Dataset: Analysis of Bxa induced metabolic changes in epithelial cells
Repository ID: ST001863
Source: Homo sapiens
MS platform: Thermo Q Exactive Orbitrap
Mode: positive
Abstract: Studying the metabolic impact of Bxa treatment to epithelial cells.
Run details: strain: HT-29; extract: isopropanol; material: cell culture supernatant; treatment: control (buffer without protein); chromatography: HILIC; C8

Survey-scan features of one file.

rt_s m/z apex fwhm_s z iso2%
496 611.670 6.1e4 6 - -
496 152.071 5.0e4 8 - -
496 123.080 4.4e4 5 - -
496 467.302 2.6e4 5 2 -
496 250.178 2.2e4 5 - -
496 612.171 2.2e4 6 - -
496 527.645 8.0e4 7 1 -
496 144.982 5.6e4 8 - -
496 259.028 3.5e4 8 - -
496 399.251 2.2e4 8 1 -
496 228.196 2.1e4 8 - -
497 102.128 3.9e4 9 - -
497 330.301 2.4e4 6 1 -
497 595.130 2.2e4 6 1 -
497 427.079 3.8e4 6 1 -
497 453.344 2.6e4 4 2 -
498 240.121 3.5e4 3 - -
498 248.164 6.0e4 8 1 -
498 276.144 5.0e4 4 1 -
498 327.015 2.9e4 8 - -
499 138.068 2.4e4 3 - -
500 268.052 2.4e4 3 - -
501 170.033 1.3e5 2 - -
501 226.952 2.2e4 9 - -
502 243.184 4.8e4 3 1 27
502 207.207 3.4e4 3 - -
502 490.161 2.1e4 4 1 -
503 160.133 1.5e5 3 - -
504 416.198 2.0e5 2 1 -
504 453.180 5.7e4 2 1 -
504 322.110 4.0e4 4 - -
504 176.041 3.5e4 3 - -
504 547.268 3.4e4 2 - -
504 307.110 3.0e4 2 - -
504 438.180 2.9e4 2 - -
504 90.055 1.5e5 3 - -
504 133.074 4.8e4 4 - -
505 524.217 9.7e4 1 1 -
505 561.198 3.2e4 2 - -
505 152.022 2.6e4 4 - -
